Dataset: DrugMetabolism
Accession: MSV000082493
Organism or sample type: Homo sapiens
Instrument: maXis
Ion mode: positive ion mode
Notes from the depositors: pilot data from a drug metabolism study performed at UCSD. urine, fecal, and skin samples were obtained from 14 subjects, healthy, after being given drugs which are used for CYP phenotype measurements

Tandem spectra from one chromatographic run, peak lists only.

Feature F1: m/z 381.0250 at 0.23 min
m/z	Abundance
381.0244	100
203.0526	96
199.9909	21
254.8248	15
153.9840	13
198.8635	13
196.8694	11
337.0348	11
203.0137	10
204.0539	10
200.9024	8
186.9134	8
132.9998	7
138.9019	7
259.8723	7
335.0164	7
338.0774	7
106.9520	7
262.9144	6
323.0089	6
363.0035	6
256.0406	6

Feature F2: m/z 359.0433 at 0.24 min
m/z	Abundance
359.0435	100
269.0480	24
301.0403	15
315.0538	7
199.9909	6
255.0318	6
204.0252	5
96.9207	3
302.0411	3
287.0564	2
270.0483	2
112.8955	2
191.0462	2
257.0467	2
178.0110	2
232.8870	1
241.0157	1
226.0095	1
98.9206	1
271.0480	1
289.9321	1
313.0150	1

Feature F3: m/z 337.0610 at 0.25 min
m/z	Abundance
337.0614	100
279.0544	12
204.0255	11
233.0485	6
247.0669	4
132.0040	4
178.0082	3
203.0780	3
203.0500	3
235.0699	2
261.0488	2
221.0893	2
190.0054	2
146.0179	2
182.0427	2
280.0549	1
217.0594	1
138.0546	1
162.0535	1
218.9276	1
189.0609	1
134.0190	1

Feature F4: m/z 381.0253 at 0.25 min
m/z	Abundance
203.0544	100
381.0234	72
80.9490	20
198.8625	16
164.9303	8
199.9891	8
82.9477	7
323.0206	6
207.0120	5
268.8438	5
284.8801	5
200.8563	5
255.0343	4
202.9947	3
174.9447	3
206.8996	3
204.0231	3
213.0225	3
276.8110	3
337.0341	3
207.0581	3
211.9878	3

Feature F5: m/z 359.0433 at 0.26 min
m/z	Abundance
359.0436	100
269.0487	21
301.0381	7
199.9888	6
315.0544	5
204.0223	4
257.0451	2
226.0092	2
287.0539	2
270.0477	2
132.0069	2
160.0338	2
189.0557	1
255.0330	1
175.0426	1
200.9943	1
271.0656	1
138.0542	1
302.0132	1
191.0356	1
238.0436	1
198.9764	1

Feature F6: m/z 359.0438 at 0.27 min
m/z	Abundance
359.0435	100
269.0497	26
199.9882	6
255.0336	6
257.0486	5
204.0233	5
301.0350	4
315.0533	4
287.0595	3
178.0031	3
271.0591	3
138.0519	3
175.0471	2
331.0273	2
138.8655	1
164.0257	1
203.0773	1
290.7495	1
214.0063	1
191.0379	1
146.9449	1
271.0230	1

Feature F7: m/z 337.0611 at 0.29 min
m/z	Abundance
337.0613	100
204.0245	12
279.0559	12
203.0778	6
138.0518	4
233.0520	4
132.0022	3
217.0572	3
175.0467	3
178.0061	3
221.0518	3
247.0651	3
261.0421	2
293.0650	2
160.0346	2
280.0616	2
174.0103	2
204.0791	1
219.0294	1
191.0789	1
146.0195	1
189.0626	1

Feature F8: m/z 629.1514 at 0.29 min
m/z	Abundance
337.0614	100
338.0652	12
315.0806	11
629.1506	8
279.0572	2
203.0760	2
204.0251	1
339.0696	1
316.0841	1

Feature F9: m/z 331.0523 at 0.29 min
m/z	Abundance
331.0523	100
305.0721	16
225.0549	12
287.0555	11
243.0661	7
217.0839	4
261.0815	4
269.0463	4
251.0289	4
215.0389	3
203.0508	3
172.0272	3
305.9726	3
118.9924	3
195.0476	2
124.0060	2
169.0380	2
207.0438	2
169.0610	2
181.0300	2
204.0951	2
271.0281	2

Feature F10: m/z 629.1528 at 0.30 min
m/z	Abundance
337.0622	100
338.0641	12
315.0816	10
629.1578	6
339.0622	3
204.0250	2
279.0538	2
316.0791	1
317.0774	1

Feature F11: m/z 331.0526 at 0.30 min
m/z	Abundance
331.0515	100
305.0659	17
287.0560	15
243.0661	10
269.0469	9
225.0549	7
199.0760	7
207.0464	6
211.0684	5
203.0536	5
227.0276	5
289.0643	4
288.0612	4
251.0427	3
262.9709	3
147.0209	3
152.0645	3
181.0264	3
308.9502	3
321.0583	3
150.9761	3
172.0317	3

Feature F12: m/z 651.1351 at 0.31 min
m/z	Abundance
315.0796	100
359.0439	74
651.1328	25
316.0827	11
360.0475	9
269.0463	4
403.0086	4
317.0877	3
438.9881	2
381.0196	2
302.0332	2
337.0663	2
353.0443	2
315.0201	2
182.0395	2
361.0386	1
199.9861	1
255.0334	1
357.0225	1
356.0261	1
301.0434	1

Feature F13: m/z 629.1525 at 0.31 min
m/z	Abundance
337.0615	100
338.0648	13
315.0794	11
629.1503	9
316.0803	2
204.0226	2
203.0767	2
279.0559	1
339.0622	1

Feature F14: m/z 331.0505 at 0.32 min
m/z	Abundance
331.0521	100
287.0566	15
305.0656	14
225.0574	8
261.0739	4
288.0660	4
207.0432	3
206.0357	3
171.9907	3
243.0593	3
284.0763	2
263.0503	2
306.0988	2
176.0220	2
158.0112	2
186.0050	2
200.0779	2
306.0708	2
234.9805	2
123.0957	2
145.0643	2
165.0343	2

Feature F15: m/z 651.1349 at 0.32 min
m/z	Abundance
315.0798	100
359.0435	64
651.1379	32
316.0811	12
360.0492	7
269.0448	4
361.0433	3
337.0676	3
381.0193	2
403.0101	2
317.0829	2
338.0638	1
357.0158	1
255.0330	1
647.1012	1
203.0517	1
158.2014	1
182.0431	1
276.8211	1

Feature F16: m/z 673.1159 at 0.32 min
m/z	Abundance
673.1164	100
315.0804	57
337.0614	53
381.0233	23
382.0286	8
316.0836	7
331.0485	7
338.0583	6
456.9599	5
671.0978	4
193.0626	3
353.0433	3
382.9822	3
359.0462	3
525.0414	3
655.0886	3
175.0452	3
494.9608	3
168.9628	3
199.9922	3
203.0657	3
630.0660	3

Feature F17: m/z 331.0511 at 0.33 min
m/z	Abundance
331.0528	100
287.0530	16
305.0650	10
243.0621	8
207.0440	5
261.0751	5
225.0535	4
269.0466	4
125.1065	2
211.0717	2
172.0289	2
199.0703	2
213.0532	2
216.0344	2
189.0556	2
187.0376	2
227.0368	2
128.0008	2
310.0752	2
199.0089	1
139.0193	1
170.2105	1

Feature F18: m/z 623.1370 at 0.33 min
m/z	Abundance
331.0502	100
540.0069	36
623.1344	25
477.9904	17
558.0141	16
332.0554	15
287.0510	12
475.9972	10
349.0591	10
337.0586	10
455.9865	9
229.9223	8
331.9474	7
329.9562	7
393.9742	7
306.0719	6
274.9330	6
333.0543	6
225.0561	6
373.9573	5
305.0578	5
315.0936	5

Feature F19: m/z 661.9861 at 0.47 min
m/z	Abundance
659.9849	100
622.0264	25
661.9762	23
315.0799	16
260.0199	12
494.9772	11
369.0020	10
659.8547	10
516.1261	10
579.9125	9
600.7827	9
647.1106	9
329.9590	8
204.0773	8
650.0481	7
560.0397	7
203.0399	6
375.0209	6
528.0163	6
528.8870	6
626.0054	6
590.0024	6

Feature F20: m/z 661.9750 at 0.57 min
m/z	Abundance
659.9854	100
622.0132	18
622.0469	15
661.9738	12
231.0044	10
498.9836	10
216.9256	8
568.0240	8
381.0196	7
621.0601	7
364.8235	6
435.9279	6
413.9728	5
499.0227	5
480.7671	5
484.7354	5
647.0953	5

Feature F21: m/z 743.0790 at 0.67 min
m/z	Abundance
644.0052	100
645.0181	26
122.0595	16
623.2011	15
415.9531	11
488.6556	11
503.0186	11
688.4337	10
349.9815	10
559.1508	9
210.0369	7
412.9678	7
496.0272	7
578.0391	7
705.9951	7
161.0040	6

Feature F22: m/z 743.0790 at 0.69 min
m/z	Abundance
644.0096	100
210.0538	17
645.0018	13
523.7731	9
585.9896	8
324.0129	8
664.8496	5
648.4315	5
656.9095	5
618.9690	5
703.9819	5
571.0771	4
645.5169	4

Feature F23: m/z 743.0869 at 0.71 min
m/z	Abundance
644.0154	100
122.0603	29
645.0231	12
249.1299	8
578.9875	8
624.1459	7
602.0235	6
682.1223	6
149.0191	6
501.0417	6
694.0253	6
571.1309	5
628.0428	5
644.9801	5
705.9103	5
632.0373	5
643.9553	5
674.0338	5
346.0111	5
488.9436	5
150.0311	4
638.0527	4

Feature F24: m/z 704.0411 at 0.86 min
m/z	Abundance
644.0117	100
645.0145	20
646.0084	4
488.9243	4
500.7446	4
576.3156	4
83.0254	3
633.3067	3
643.8965	3
657.7145	3
685.9662	3
364.9302	3
289.0022	3
639.2086	2
602.8405	2
564.0952	2
647.0052	2
507.8627	2

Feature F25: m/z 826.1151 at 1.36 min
m/z	Abundance
622.0274	100
623.0273	17
205.0952	16
644.0359	13
540.9032	9
622.9680	8
644.9069	8
396.9319	7
552.8028	7
709.4100	6
782.7723	6
430.9869	6
394.9405	6
151.1451	5
624.8743	5
808.8837	5
206.1022	4
553.6093	4
540.0061	4
548.0983	4
708.9168	4
643.9722	4

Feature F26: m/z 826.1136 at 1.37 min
m/z	Abundance
622.0306	100
188.0699	34
205.0978	33
560.4357	5
80.9508	5
534.6209	5
175.0357	5
591.2202	5
294.8757	4
492.9204	4
643.9271	4
391.9738	4
654.9311	4
623.0326	4
747.0106	4
662.8964	4
203.0527	3
249.0553	3
472.6511	3
540.0151	3
787.0157	3
206.1032	3

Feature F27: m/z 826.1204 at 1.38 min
m/z	Abundance
622.0300	100
205.0978	22
623.0339	19
644.0089	14
206.0954	8
189.0635	8
611.8716	7
188.0668	5
331.9503	5
705.9747	5
731.9763	5
385.0452	5
707.8164	5
115.0621	5
554.7131	4
413.9848	4
482.9785	4
179.0008	4
249.0607	4
540.0259	4
543.0414	4
676.9138	4

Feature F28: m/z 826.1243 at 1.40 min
m/z	Abundance
622.0303	100
205.0974	52
188.0690	24
624.0318	18
644.0095	14
143.0771	13
763.8929	12
623.0413	10
588.7736	9
146.0632	8
377.9850	8
455.9948	8
606.8844	8
709.8918	8
539.9891	8
171.0617	7
227.0788	7
274.0415	7
646.8389	7
720.9922	7
249.0571	6
552.7588	6

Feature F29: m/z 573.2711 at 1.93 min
m/z	Abundance
573.2753	100
203.0842	43
104.0542	22
245.0749	18
84.0482	16
175.0832	16
130.0703	15
145.0626	14
563.8674	11
173.0785	11
318.1140	11
102.0583	11
278.1285	11
319.1851	11
199.0718	10
350.9856	9
437.8287	9
341.1874	9
88.0399	9
256.0888	9
404.1389	8
515.9697	8

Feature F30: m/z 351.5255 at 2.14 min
m/z	Abundance
86.0991	100
225.0984	46
296.1329	35
269.1417	22
226.0982	18
84.0435	17
250.1308	17
303.1682	16
228.1664	14
285.1914	14
346.1815	14
278.1203	13
249.1542	13
191.1159	12
197.1021	12
289.1503	12
255.1443	12
101.0698	11
295.1492	11
313.9452	11
95.0617	11
297.1377	11

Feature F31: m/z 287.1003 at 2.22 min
m/z	Abundance
287.0968	100
270.0734	12
151.0469	9
283.7478	9
90.9801	9
123.0506	9
83.0604	8
255.0406	7
80.9481	7
169.0615	7
271.0785	7
268.2665	6
227.1150	5

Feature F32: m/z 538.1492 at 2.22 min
m/z	Abundance
198.0580	100
151.0962	26
538.1464	25
168.1062	20
199.0565	13
135.0037	9
199.0262	8
410.8360	8
467.2132	8
536.0272	7
471.9441	7
181.0580	7
166.0867	6
202.0838	6
433.0246	6
151.8465	6
418.9863	6
309.0778	5
500.9957	5
195.0061	4
452.2137	4
427.4271	4

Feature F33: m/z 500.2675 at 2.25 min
m/z	Abundance
500.2643	100
84.0819	16
120.0823	15
209.0714	13
289.1623	13
209.1037	10
493.2569	10
492.2630	10
403.2104	9
323.1666	9
379.2163	9
428.2185	9
225.0966	9
461.2168	9
153.0838	8
179.0125	8
265.1562	8
213.0888	8
335.0172	8
127.0542	8
231.1245	8
336.1697	7

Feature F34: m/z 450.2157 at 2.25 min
m/z	Abundance
450.2137	100
274.1791	17
275.1851	10
256.1734	9
182.0583	7
425.4071	7
201.1278	7
406.1900	5
204.9338	5
227.1409	4
393.8685	4
299.0677	4
217.1208	4
208.8994	4
368.7083	4
343.1725	3
378.7844	3
257.1729	3
382.9060	3
389.1896	3
80.9477	3
202.1325	3

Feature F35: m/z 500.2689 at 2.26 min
m/z	Abundance
500.2686	100
322.1778	24
488.5877	22
284.9398	18
403.1943	18
429.9253	17
414.7324	17
175.1161	17
336.6742	14
270.1212	13
101.0717	12
484.2583	12
371.6827	11
382.4366	10
129.1016	10
156.9449	10
313.1849	10
336.1880	10
327.1543	10
358.1821	10
494.9233	10
498.2319	10

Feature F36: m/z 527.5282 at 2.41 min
m/z	Abundance
434.9049	100
360.8764	63
474.2285	63
522.6011	61
299.1437	60
412.2051	53
363.8636	51
452.2252	51
190.1262	48
519.2568	48
509.2402	45
395.0948	44
476.7239	44
510.1592	44
193.0981	41
205.0905	41
311.6868	41
426.0693	41
396.1708	39
415.9723	39
392.8639	37
387.1766	36

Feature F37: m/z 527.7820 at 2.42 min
m/z	Abundance
402.2212	100
145.0628	57
466.9144	47
510.2446	47
434.8942	43
509.2419	38
452.7381	30
470.2645	28
486.2325	24
452.2498	23
172.0697	22
312.1864	22
516.4199	22
523.5353	21
474.9384	20
525.2932	20
439.9052	19
175.1272	19
132.0842	18
392.8864	18
378.1723	18
136.0802	17

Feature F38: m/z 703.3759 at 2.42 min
m/z	Abundance
644.0117	100
703.3666	59
638.3652	10
643.9135	8
645.0294	8
646.0264	7
640.2930	7
596.8996	7
217.1376	6
275.0657	6
456.7665	6
538.7855	6
622.0328	6
644.9568	6
681.1895	6
641.0303	6
507.1831	6
580.8917	6
518.9655	5
241.1093	5
290.0447	5
478.5622	5

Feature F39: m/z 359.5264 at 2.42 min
m/z	Abundance
120.0806	100
175.1183	74
254.1550	49
322.1836	38
112.0883	27
217.1323	27
305.1547	27
121.0851	23
86.0633	19
272.1668	15
350.1220	15
224.1387	14
210.1263	13
238.1365	13
306.6669	13
354.1871	12
143.0775	11
235.1053	11
195.0745	10
349.1933	10
158.0892	10
196.1151	10

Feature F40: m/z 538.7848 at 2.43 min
m/z	Abundance
538.7883	100
537.2763	9
530.7755	8
175.1170	6
192.1075	6
112.0825	5
516.2686	5
502.2274	5
536.9713	5
195.1139	5
342.9257	5
479.9076	5
437.9949	4
509.2705	4
529.7770	4
214.1184	4
130.0891	4
140.0810	4
478.7277	4
217.1387	4
272.1719	4
403.0912	4

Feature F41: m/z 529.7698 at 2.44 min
m/z	Abundance
193.0816	100
402.2210	91
509.2508	90
227.1149	88
456.7464	79
169.0976	75
491.7472	72
483.9194	71
510.2401	68
324.0908	65
466.9216	65
292.1426	62
481.7512	59
525.2715	59
135.0007	56
145.0608	56
452.2251	56
511.9282	56
436.8148	54
141.1048	53
204.0829	53
402.8679	50

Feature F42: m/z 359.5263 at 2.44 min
m/z	Abundance
120.0810	100
353.8571	25
210.1252	24
322.1922	16
112.0857	16
195.1114	12
139.0863	12
237.1356	11
231.1775	10
307.1609	10
339.2287	10
245.1185	10
329.6606	10
357.1985	10
175.1198	9
260.1441	8
159.0959	8
232.9906	8
217.1365	8
347.8495	8
316.9505	7
273.3316	7

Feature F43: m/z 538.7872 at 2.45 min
m/z	Abundance
538.7835	100
452.1205	17
454.7137	14
530.3013	13
492.2396	12
498.1590	12
446.1692	11
446.7664	11
492.4840	11
192.1035	10
529.7886	10
164.1698	10
283.0415	9
162.0209	9
536.6364	9
315.1461	8
357.9307	8
461.1946	8
364.1270	8
478.0919	8
235.1504	7
223.0685	6

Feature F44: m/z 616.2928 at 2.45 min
m/z	Abundance
616.2901	100
187.0751	48
540.0092	30
554.6191	27
274.1016	26
478.7539	26
442.7389	24
171.0760	23
610.2808	22
455.9885	21
534.8018	21
608.3218	21
475.9903	20
227.9248	20
378.2149	19
479.2428	18
248.9124	17
269.9342	17
442.1688	17
558.0345	17
413.9784	17
514.8644	17

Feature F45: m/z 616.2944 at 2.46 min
m/z	Abundance
616.2927	100
187.0721	33
554.2778	22
534.8036	21
610.9532	21
460.1810	20
608.3331	19
331.1320	17
606.2636	17
393.9605	16
313.1163	16
554.9277	15
558.0122	15
274.1128	12
274.9301	12
611.2941	12
592.6057	12
478.2571	11
185.9790	11
341.1909	11
315.0019	11
463.1859	11

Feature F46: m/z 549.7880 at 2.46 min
m/z	Abundance
549.7890	100
159.0910	24
110.0726	12
296.1493	11
138.0678	9
175.1183	8
538.2715	8
537.5466	6
224.9104	6
325.1422	6
460.2290	6
534.2397	5
180.1107	5
200.0925	5
512.2636	5
224.1016	5
506.0901	5
283.0562	4
407.0761	4
481.2623	4
519.4947	4
536.2785	4

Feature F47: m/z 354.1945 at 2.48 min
m/z	Abundance
120.0820	100
210.1224	43
322.1876	29
254.1625	26
175.1202	24
348.1933	20
195.1108	13
305.1624	10
157.1047	10
264.1610	9
162.1129	9
321.6712	9
217.1303	8
158.0939	8
207.1125	7
235.1078	7
155.0842	7
323.1907	6
274.1566	6
192.1108	6
121.0856	5
176.1091	5

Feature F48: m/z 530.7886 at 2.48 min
m/z	Abundance
530.7872	100
522.2709	10
522.7758	6
157.1082	6
185.1286	4
402.2123	4
209.1380	3
452.7379	2
175.1190	2
157.1292	2
110.0720	2
237.1322	2
312.6658	2
176.1201	2
506.2593	2
339.1575	2
501.7906	2
313.1468	1
370.1969	1
453.2335	1
283.1441	1
292.1888	1

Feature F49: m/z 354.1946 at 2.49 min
m/z	Abundance
120.0814	100
322.1871	43
175.1186	37
254.1597	35
210.1237	31
217.1354	24
321.6697	21
121.0848	18
305.1552	14
195.1131	13
157.1046	12
293.0178	11
245.1289	10
348.1890	9
237.1359	8
323.1959	8
172.0842	7
190.1005	6
139.0962	6
162.1148	6
255.1634	6
264.1553	6

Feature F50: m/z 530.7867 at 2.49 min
m/z	Abundance
530.7885	100
175.1173	14
522.7601	6
86.0978	4
252.1310	4
453.2338	4
192.1145	3
126.0565	3
452.0010	3
130.1069	3
140.0800	3
522.2725	3
221.1576	3
166.0529	3
402.2245	3
220.1130	3
359.1215	3
267.1032	3
193.0873	3
363.0092	3
404.3113	3
416.9717	3

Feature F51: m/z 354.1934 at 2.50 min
m/z	Abundance
120.0820	100
348.1953	36
210.1224	27
322.1841	20
321.6747	17
175.1181	12
264.1582	11
121.0828	9
254.1604	8
195.1135	7
141.1127	6
162.1160	6
305.1628	6
190.0971	5
157.0961	5
112.0865	5
199.1143	4
116.0681	4
237.1434	4
262.1537	4
274.1559	4
158.0971	4

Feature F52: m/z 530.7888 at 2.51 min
m/z	Abundance
530.7887	100
261.1088	9
361.1800	9
492.5003	9
522.2669	8
522.1890	8
185.1253	8
517.3731	7
157.1078	7
331.1608	7
419.2190	7
136.0677	7
401.4528	7
522.7780	7
523.3168	7
502.2664	7
153.0542	6
386.0102	6
528.3060	6
194.1038	6
511.6794	6
383.8539	6

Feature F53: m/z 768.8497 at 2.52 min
m/z	Abundance
768.8491	100
645.3304	12
445.2539	11
758.4280	9
274.1040	6
632.2159	6
646.3275	6
574.2979	6
460.1685	4
238.0851	4
446.2582	4
331.1266	3
575.3077	3
187.0690	3
175.1201	3
759.4144	3
428.1391	2
263.1018	2
619.2485	2
666.8289	2
751.3340	2
141.0668	2

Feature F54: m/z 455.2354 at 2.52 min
m/z	Abundance
455.2364	100
285.1377	40
129.1040	40
432.2019	36
257.1406	34
120.0835	23
226.1572	21
110.0708	21
402.7167	20
331.1908	18
414.1885	14
234.1426	13
446.7403	13
86.0998	11
286.1458	10
270.1948	10
102.0534	9
235.0359	8
363.1826	8
369.3617	8
98.0976	8
361.6937	8

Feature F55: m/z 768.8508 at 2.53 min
m/z	Abundance
768.8498	100
645.3300	18
445.2534	12
574.2961	9
274.1048	7
758.4123	7
187.0715	6
765.8787	5
761.3487	5
460.1628	5
388.2339	4
767.2092	4
497.1944	4
760.3581	4
432.1773	3
539.2614	3
284.0903	3
727.7532	3
175.1194	3
185.0568	3
738.6013	3
159.0746	3

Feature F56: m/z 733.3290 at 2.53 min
m/z	Abundance
733.3335	100
182.0803	82
239.1018	66
136.0778	23
296.1234	20
165.0530	18
645.3386	17
445.2560	15
646.3279	13
268.1245	13
183.0834	11
244.0923	11
690.2405	11
202.0841	11
440.1747	10
697.6935	10
724.3210	10
147.0410	9
193.0967	9
175.0710	9
185.0541	9
389.1335	9

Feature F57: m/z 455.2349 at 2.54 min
m/z	Abundance
455.2357	100
226.1530	33
414.1900	28
110.0705	27
285.1361	26
138.0699	16
432.1999	16
234.1430	15
412.2213	15
156.0789	15
402.7141	14
129.1030	14
132.9861	12
410.8781	11
287.1443	10
84.0767	10
190.1341	10
363.0422	10
138.9019	9
330.9068	9
267.1218	9
331.1981	9

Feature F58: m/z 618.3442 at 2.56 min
m/z	Abundance
618.3480	100
540.0051	33
393.9679	9
289.9457	9
353.1738	9
247.9294	9
274.9299	8
558.0094	8
580.3471	7
477.9911	7
415.9683	7
413.9718	7
475.9995	7
267.9375	6
391.9720	6
225.1287	6
331.9512	5
333.1944	5
129.1052	5
159.0939	5
563.3090	5
160.0941	4

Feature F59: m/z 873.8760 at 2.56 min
m/z	Abundance
873.8760	100
382.1634	8
865.8726	7
852.2883	6
194.1194	5
625.7677	5
268.1290	5
413.2273	5
298.1420	4
527.2690	4
629.2262	4
740.2978	4
864.8746	4
674.3325	4
853.2290	4
629.2770	4
683.2944	4
792.2766	4
821.6463	4
365.1477	4
723.7939	4
452.2267	3

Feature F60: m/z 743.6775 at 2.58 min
m/z	Abundance
743.6756	100
497.1995	17
680.3457	15
737.6774	10
504.7675	10
737.9927	9
648.6228	8
240.1349	8
230.0729	6
651.8356	6
680.8633	6
268.1328	5
694.3612	5
731.9990	5
239.0972	5
382.1669	4
177.1053	4
680.8278	4
329.1445	4
199.0741	4
505.2736	4
498.1949	3

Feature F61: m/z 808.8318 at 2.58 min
m/z	Abundance
808.8372	100
761.3404	26
574.2953	24
758.4224	21
761.2578	20
667.7914	19
445.2571	17
645.3336	17
759.4155	17
646.3345	15
760.4128	14
759.8311	14
744.3394	13
760.8455	13
313.1152	12
212.9599	12
256.0962	12
540.1295	12
343.0482	12
512.1243	12
633.2248	12
443.8465	11

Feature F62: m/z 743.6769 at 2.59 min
m/z	Abundance
743.6742	100
680.3492	10
738.3375	8
737.9995	8
737.6691	7
240.1316	6
337.1464	6
738.6703	6
680.8431	5
451.1924	4
732.6615	4
736.3491	3
344.1767	3
735.8629	3
741.3061	3
382.1734	3
497.1896	3
498.1975	3
505.2733	3
681.3455	3
654.9859	3
654.6344	2

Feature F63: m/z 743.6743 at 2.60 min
m/z	Abundance
743.6685	100
740.3755	16
740.7108	14
737.6669	12
680.8450	12
240.1328	11
578.8081	10
741.2083	9
740.8852	9
738.0027	8
680.3610	8
230.0746	8
655.3115	7
681.3508	6
355.1544	6
578.2975	6
736.8811	6
740.5372	6
741.4149	6
378.6620	6
650.0197	5
344.1957	5
